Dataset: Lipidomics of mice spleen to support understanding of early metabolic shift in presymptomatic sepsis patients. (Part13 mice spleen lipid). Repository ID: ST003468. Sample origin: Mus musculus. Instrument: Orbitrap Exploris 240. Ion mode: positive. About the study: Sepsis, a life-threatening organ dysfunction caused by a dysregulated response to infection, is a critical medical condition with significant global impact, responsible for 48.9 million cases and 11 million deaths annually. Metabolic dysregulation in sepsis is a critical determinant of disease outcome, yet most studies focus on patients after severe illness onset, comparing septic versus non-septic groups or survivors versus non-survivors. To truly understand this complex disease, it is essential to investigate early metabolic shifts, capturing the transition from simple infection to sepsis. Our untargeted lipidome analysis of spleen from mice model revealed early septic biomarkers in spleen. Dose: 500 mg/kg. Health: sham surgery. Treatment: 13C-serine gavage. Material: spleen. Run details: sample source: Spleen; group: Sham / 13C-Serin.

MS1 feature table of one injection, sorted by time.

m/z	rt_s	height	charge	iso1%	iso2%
826.731	799	3.6e5	-	-	-
748.218	799	3.6e5	3	146	-
753.110	799	3.5e5	-	-	-
859.505	799	3.4e5	-	-	-
808.666	799	2.1e6	1	55	-
772.580	799	1.1e6	1	40	-
808.720	799	7.1e5	-	-	-
795.363	799	7.0e5	-	-	-
776.617	799	6.8e5	-	-	-
777.460	799	5.5e5	-	-	-
846.872	799	4.8e5	-	-	-
766.009	799	4.8e5	-	-	-
927.688	799	4.8e5	-	-	-
791.917	799	4.5e5	-	-	-
826.610	799	4.5e5	-	-	-
828.484	799	4.5e5	-	-	-
775.577	799	4.2e5	-	-	-
939.098	799	4.0e5	-	-	-
846.998	799	3.8e5	-	-	-
774.014	799	3.8e5	-	-	-
867.012	799	3.8e5	-	-	-
1009.749	799	3.5e5	-	-	-
843.500	799	3.5e5	-	-	-
897.661	799	3.4e5	-	-	-
782.132	799	3.1e5	3	129	-
821.108	799	3.0e5	-	-	-
824.653	800	1.4e6	-	-	-
819.603	800	1.1e6	-	-	-
950.704	800	6.8e5	-	-	-
846.624	800	6.2e5	-	-	-
772.679	800	5.6e5	-	-	-
848.505	800	5.5e5	-	-	-
808.040	800	4.9e5	-	-	-
772.459	800	4.8e5	-	-	-
800.036	800	4.2e5	-	-	-
774.127	800	3.9e5	-	-	-
809.819	800	3.8e5	-	-	-
868.637	800	3.5e5	-	-	-
798.367	800	3.3e5	-	-	-
874.019	800	3.3e5	-	-	-
